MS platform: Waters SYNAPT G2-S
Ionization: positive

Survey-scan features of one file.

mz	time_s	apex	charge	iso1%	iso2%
152.068	329	3.4e2	-	-	-
763.215	329	3.3e2	-	-	-
247.162	330	4.0e2	-	-	-
526.422	330	3.4e2	-	-	-
225.142	331	3.1e2	-	-	-
395.189	331	2.8e2	-	-	-
549.257	332	3.4e2	-	-	-
376.098	333	3.5e2	-	-	-
802.228	333	3.4e2	-	-	-
327.376	333	3.2e2	-	-	-
359.237	333	3.1e2	-	-	-
229.047	334	3.5e2	-	-	-
435.172	334	2.8e2	-	-	-
407.180	335	3.8e2	-	-	-
374.335	335	3.0e2	-	-	-
394.434	335	2.8e2	-	-	-
180.062	335	2.8e2	-	-	-
404.091	336	3.2e2	-	-	-
180.967	336	3.0e2	-	-	-
261.127	337	4.2e2	-	-	-
311.166	337	3.6e2	-	-	-
689.187	337	3.1e2	-	-	-
332.178	338	4.0e2	-	-	-
408.174	338	3.2e2	-	-	-
128.952	339	3.4e2	-	-	-
395.161	342	4.0e2	-	-	-
306.303	342	3.8e2	-	-	-
425.199	342	3.0e2	-	-	-
164.993	343	4.0e2	-	-	-
124.962	343	4.0e2	-	-	-
254.046	343	2.8e2	-	-	-
286.306	343	2.8e2	-	-	-
363.364	344	3.3e2	-	-	-
289.084	344	2.9e2	-	-	-
489.310	345	4.5e2	-	-	-
620.292	345	4.1e2	-	-	-
332.111	345	3.5e2	-	-	-
838.213	345	2.8e2	-	-	-
530.517	346	3.7e2	-	-	-
502.492	346	3.5e2	-	-	-
403.096	346	3.4e2	-	-	-
387.122	346	2.8e2	-	-	-
357.063	347	2.8e2	-	-	-
429.078	348	4.1e2	-	-	-
240.229	348	3.6e2	-	-	-
526.421	348	3.1e2	-	-	-
164.090	348	2.9e2	-	-	-
282.047	348	2.9e2	-	-	-
236.087	348	2.8e2	-	-	-
335.337	349	5.1e2	-	-	-
415.145	349	5.0e2	-	-	-
422.464	349	4.3e2	-	-	-
598.312	349	4.0e2	-	-	-
356.065	349	3.7e2	-	-	-
429.083	349	3.1e2	-	-	-
278.097	350	5.2e2	-	-	-
413.260	350	3.4e2	-	-	-
359.234	350	2.8e2	-	-	-
186.057	351	3.0e2	-	-	-
394.434	351	2.8e2	-	-	-
417.162	352	4.4e2	-	-	-
165.110	352	3.0e2	-	-	-
424.195	353	4.8e2	-	-	-
337.137	353	4.7e2	-	-	-
350.195	353	3.0e2	-	-	-
199.105	354	3.2e2	-	-	-
663.444	354	2.8e2	-	-	-
304.083	355	2.9e2	-	-	-
365.150	355	2.9e2	-	-	-
395.187	355	2.9e2	-	-	-
363.367	357	3.6e2	-	-	-
600.458	358	3.5e2	-	-	-
170.126	359	4.7e2	-	-	-
290.071	359	3.1e2	-	-	-
361.141	359	3.0e2	-	-	-
129.101	360	3.3e2	-	-	-
530.512	360	3.2e2	-	-	-
705.121	361	4.4e2	-	-	-
457.154	361	4.3e2	-	-	-
488.200	361	4.1e2	-	-	-
346.340	361	2.9e2	-	-	-
800.241	362	5.7e2	-	-	-
570.450	362	3.3e2	-	-	-
440.170	362	3.0e2	-	-	-
289.085	363	3.7e2	-	-	-
612.180	363	3.7e2	-	-	-
329.101	363	3.6e2	-	-	-
187.141	363	3.4e2	-	-	-
420.238	364	4.5e2	-	-	-
224.090	364	4.5e2	-	-	-
289.088	364	4.1e2	-	-	-
802.234	364	3.1e2	1	64	-
422.187	365	5.5e2	-	-	-
247.162	365	4.6e2	-	-	-
615.394	365	3.8e2	-	-	-
447.131	365	3.0e2	-	-	-
152.068	366	3.2e2	-	-	-
259.056	366	3.1e2	-	-	-
252.120	366	3.1e2	-	-	-
399.302	366	2.9e2	-	-	-
282.088	367	5.8e2	-	-	-
224.087	367	4.4e2	-	-	-
435.172	367	3.4e2	-	-	-
283.082	368	4.9e2	-	-	-
353.211	368	3.8e2	-	-	-
162.110	368	3.7e2	-	-	-
242.279	368	3.3e2	-	-	-
280.113	368	3.3e2	-	-	-
391.203	368	3.1e2	-	-	-
782.139	368	3.0e2	-	-	-
570.583	369	3.4e2	-	-	-
460.470	370	5.2e2	-	-	-
228.103	370	4.1e2	-	-	-
163.073	370	3.2e2	-	-	-
305.061	370	3.1e2	-	-	-
389.394	370	3.1e2	-	-	-
530.522	371	4.9e2	-	-	-
208.093	371	3.6e2	-	-	-
418.236	371	3.1e2	-	-	-
577.242	371	3.0e2	-	-	-
580.289	373	3.5e2	-	-	-
305.152	373	2.8e2	-	-	-
401.129	374	3.4e2	-	-	-
332.052	375	2.8e2	-	-	-
689.184	375	2.7e2	-	-	-
361.141	376	3.6e2	-	-	-
209.150	376	3.6e2	-	-	-
488.502	376	3.6e2	-	-	-
763.206	377	5.5e2	-	-	-
443.325	377	3.6e2	-	-	-
577.360	377	3.3e2	-	-	-
253.114	377	3.3e2	-	-	-
338.157	378	5.6e2	-	-	-
837.224	378	5.5e2	-	-	-
669.344	378	3.7e2	-	-	-
332.302	378	3.2e2	-	-	-
501.188	378	3.1e2	-	-	-
407.329	378	3.0e2	-	-	-
285.213	379	4.2e2	-	-	-
190.141	379	3.4e2	-	-	-
581.287	380	3.2e2	-	-	-
488.198	381	5.6e2	-	-	-
335.336	381	5.6e2	-	-	-
352.121	381	4.8e2	-	-	-
526.426	381	3.4e2	-	-	-
164.089	381	3.2e2	-	-	-
500.477	381	3.0e2	-	-	-
444.268	381	2.8e2	-	-	-
414.157	382	4.8e2	-	-	-
316.079	382	4.4e2	-	-	-
417.106	382	3.1e2	-	-	-
225.141	382	3.0e2	-	-	-
516.536	383	4.6e2	-	-	-
185.060	383	3.6e2	-	-	-
345.091	383	3.3e2	-	-	-
328.353	383	3.1e2	-	-	-
689.190	383	2.9e2	-	-	-
276.104	384	4.2e2	-	-	-
332.349	384	4.0e2	-	-	-
275.090	384	3.2e2	-	-	-
349.324	384	3.0e2	-	-	-
371.117	385	3.9e2	-	-	-
538.157	385	3.1e2	-	-	-
779.129	385	2.8e2	-	-	-
332.183	386	5.1e2	-	-	-
291.082	386	3.5e2	-	-	-
261.074	386	3.5e2	-	-	-
407.180	386	3.4e2	-	-	-
598.310	387	5.3e2	-	-	-
337.137	387	4.2e2	-	-	-
415.029	387	4.1e2	-	-	-
429.081	387	3.1e2	-	-	-
378.188	387	3.0e2	-	-	-
316.073	387	2.9e2	-	-	-
208.093	389	3.7e2	-	-	-
305.061	389	3.0e2	-	-	-
512.406	390	5.6e2	-	-	-
801.225	390	4.0e2	-	-	-
429.313	390	3.2e2	-	-	-
361.069	390	3.1e2	-	-	-
630.273	391	4.0e2	-	-	-
181.167	391	3.9e2	-	-	-
413.258	391	3.4e2	-	-	-
172.092	391	3.0e2	-	-	-
229.046	391	2.9e2	-	-	-
418.238	391	2.8e2	-	-	-
404.203	392	3.9e2	-	-	-
318.071	393	4.2e2	-	-	-
502.490	393	4.1e2	-	-	-
599.226	393	3.2e2	-	-	-
350.195	393	2.9e2	-	-	-
277.100	393	2.8e2	-	-	-
251.096	393	2.8e2	-	-	-
313.156	393	2.7e2	-	-	-
600.459	394	4.2e2	-	-	-
419.117	394	3.9e2	-	-	-
166.083	394	3.3e2	-	-	-
363.305	394	3.2e2	-	-	-
351.150	394	3.2e2	-	-	-
530.519	395	5.0e2	-	-	-
